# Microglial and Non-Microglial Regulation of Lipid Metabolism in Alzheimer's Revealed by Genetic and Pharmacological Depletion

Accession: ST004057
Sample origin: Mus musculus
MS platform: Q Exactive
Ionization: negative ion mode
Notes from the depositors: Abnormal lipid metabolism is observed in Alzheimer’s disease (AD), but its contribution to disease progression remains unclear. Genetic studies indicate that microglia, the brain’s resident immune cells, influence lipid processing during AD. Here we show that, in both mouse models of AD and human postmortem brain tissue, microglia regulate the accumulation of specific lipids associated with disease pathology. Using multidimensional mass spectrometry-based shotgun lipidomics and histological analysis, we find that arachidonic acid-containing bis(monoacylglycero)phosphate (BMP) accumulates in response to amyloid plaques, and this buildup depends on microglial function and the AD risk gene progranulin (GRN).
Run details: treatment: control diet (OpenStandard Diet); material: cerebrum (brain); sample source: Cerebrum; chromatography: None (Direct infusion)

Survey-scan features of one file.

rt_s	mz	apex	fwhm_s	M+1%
189	758.932	7.6e3	5	-
189	774.961	7.3e3	5	-
190	724.946	8.9e3	4	-
190	711.365	7.4e3	5	-
190	610.449	6.4e3	3	-
191	609.287	9.9e3	6	-
192	734.468	1.5e4	3	-
192	700.498	9.2e3	9	-
192	575.955	9.1e3	5	-
192	575.443	8.1e3	6	-
192	622.956	7.0e3	6	-
192	606.961	6.3e3	5	-
192	787.566	5.9e3	4	-
193	772.526	3.5e4	3	-
193	643.381	3.4e4	2	-
193	724.986	3.2e4	8	-
193	741.381	3.2e4	2	-
193	882.847	3.1e4	15	-
193	663.422	3.0e4	4	-
193	904.615	3.0e4	6	-
193	688.390	2.8e4	3	-
193	942.924	2.8e4	4	-
193	709.368	2.7e4	9	-
193	806.495	2.7e4	6	-
193	771.392	2.7e4	5	46
193	761.993	2.6e4	3	-
193	828.459	2.6e4	3	-
193	748.985	2.5e4	8	104
193	732.479	2.5e4	3	-
193	688.480	2.4e4	3	-
193	690.943	2.4e4	3	-
193	943.538	2.2e4	3	-
193	742.536	2.2e4	3	-
193	747.978	2.1e4	3	-
193	716.521	2.0e4	5	-
193	886.604	2.0e4	7	-
193	578.068	2.0e4	3	-
193	910.551	1.9e4	4	-
193	744.552	1.9e4	10	-
193	817.577	1.9e4	3	-
193	703.403	1.9e4	3	-
193	705.407	1.9e4	9	-
193	700.524	1.8e4	2	-
193	917.853	1.7e4	8	-
193	651.133	1.6e4	3	-
193	623.466	1.6e4	3	-
193	695.462	1.5e4	11	-
193	786.391	1.5e4	8	-
193	986.931	1.5e4	10	-
193	557.308	1.4e4	8	-
193	875.926	1.3e4	6	-
193	656.399	1.3e4	13	-
193	789.475	1.3e4	2	-
193	616.360	1.2e4	8	-
193	589.185	1.2e4	6	-
193	719.466	1.2e4	10	-
193	808.929	1.1e4	7	-
193	560.453	1.1e4	8	-
193	666.441	1.1e4	3	-
193	703.192	1.0e4	4	-
193	890.929	9.5e3	4	-
193	720.954	8.2e3	11	-
193	587.549	7.9e3	3	-
193	977.931	7.8e3	5	-
193	949.842	7.3e3	9	-
193	890.636	3.5e4	3	-
193	866.501	2.5e4	8	-
193	906.632	2.4e4	3	-
193	872.839	2.0e4	12	-
193	961.936	1.8e4	14	-
193	691.425	1.7e4	3	-
193	798.535	1.6e4	8	-
193	751.502	1.6e4	5	-
193	559.471	1.6e4	21	-
193	576.071	1.5e4	14	-
193	759.464	1.3e4	5	-
193	620.919	1.3e4	3	-
193	739.379	1.3e4	14	-
193	834.946	1.2e4	14	-
193	819.515	1.2e4	7	-
193	836.577	1.2e4	9	64
193	869.951	1.2e4	4	-
193	575.945	1.1e4	6	-
193	722.467	1.1e4	7	-
193	781.519	9.9e3	6	-
193	649.406	9.7e3	6	-
193	818.951	9.1e3	5	-
193	783.464	8.4e3	8	-
193	653.382	7.4e3	6	-
194	607.359	3.2e4	10	-
194	976.782	1.4e4	7	-
194	807.534	1.1e4	9	-
195	812.578	1.0e4	7	-
195	779.477	8.9e3	5	-
196	737.994	3.4e4	5	-
196	879.498	3.3e4	7	-
196	684.539	3.3e4	3	-
196	808.568	3.2e4	3	43
196	764.521	3.2e4	5	-
196	632.327	3.1e4	5	-
196	643.381	3.0e4	4	32
196	741.382	3.0e4	3	-
196	564.534	3.0e4	3	-
196	749.530	3.0e4	3	-
196	567.533	3.0e4	4	-
196	728.009	2.8e4	3	-
196	771.392	2.6e4	5	-
196	860.589	2.6e4	4	45
196	759.464	2.3e4	4	-
196	728.557	2.3e4	4	51
196	565.518	2.3e4	5	-
196	703.402	2.3e4	5	-
196	718.464	2.2e4	5	-
196	941.802	2.2e4	7	65
196	598.359	2.2e4	4	-
196	581.513	2.1e4	9	-
196	587.319	2.1e4	5	-
196	695.476	2.0e4	5	-
196	776.506	2.0e4	4	-
196	936.838	2.0e4	5	-
196	794.567	1.8e4	9	-
196	613.539	1.7e4	7	-
196	892.616	1.6e4	3	-
196	555.205	1.6e4	9	-
196	798.644	1.5e4	5	-
196	944.541	1.4e4	2	-
196	587.502	1.3e4	7	-
196	683.307	1.3e4	6	-
196	917.486	1.3e4	5	-
196	801.402	1.2e4	9	-
196	796.542	1.2e4	16	-
196	862.555	1.2e4	3	-
196	759.938	1.2e4	14	-
196	803.561	1.2e4	7	-
196	605.455	1.1e4	4	-
196	585.507	1.1e4	5	-
196	855.500	1.1e4	6	-
196	858.925	1.1e4	8	-
196	580.065	1.1e4	14	-
196	689.393	1.0e4	9	-
196	863.611	1.0e4	2	-
196	593.128	9.6e3	5	-
196	586.493	9.1e3	4	-
196	685.304	9.1e3	4	-
196	822.576	9.0e3	6	-
196	745.556	8.8e3	4	-
196	808.511	2.8e4	5	77
196	863.562	2.7e4	10	-
196	772.484	2.4e4	8	-
196	778.573	2.1e4	3	-
196	700.525	2.0e4	4	-
196	954.839	1.8e4	5	-
196	564.341	1.5e4	3	-
196	754.573	1.5e4	3	-
196	913.527	1.4e4	4	-
196	782.432	1.3e4	4	-
196	555.440	1.2e4	5	-
196	985.851	1.1e4	3	-
197	736.484	2.4e4	5	-
197	739.507	2.0e4	5	-
197	746.485	1.6e4	7	-
197	623.526	1.5e4	13	-
197	759.978	1.3e4	7	-
197	600.510	1.2e4	9	-
197	758.495	1.1e4	14	-
197	774.962	9.1e3	8	-
197	604.965	7.9e3	7	-
197	748.525	2.8e4	3	-
197	735.476	2.4e4	4	-
197	905.619	2.0e4	4	-
197	660.447	9.2e3	9	-
197	634.946	7.3e3	5	-
197	890.929	7.0e3	3	-
198	694.954	2.2e4	6	-
198	805.519	2.0e4	10	-
198	809.551	1.6e4	5	-
198	993.925	1.5e4	10	-
198	827.941	1.4e4	4	-
198	655.419	1.0e4	4	-
198	704.405	9.7e3	4	-
198	572.959	8.6e3	8	-
198	761.949	6.2e3	10	-
198	609.948	3.5e4	5	-
198	591.476	2.1e4	5	-
198	751.503	1.7e4	4	-
198	721.335	1.4e4	10	-
198	639.461	1.1e4	11	-
198	637.444	1.0e4	5	-
198	621.450	9.1e3	4	-
198	587.378	5.8e3	4	-
199	668.961	1.1e4	17	-
200	712.483	1.0e4	7	-
200	852.953	1.0e4	9	-
200	858.925	7.5e3	5	-
200	836.845	7.5e3	4	-
201	773.530	3.4e4	7	-
201	738.501	3.4e4	3	58
201	761.491	3.3e4	4	-
201	736.483	3.3e4	4	-
201	699.494	2.9e4	3	-
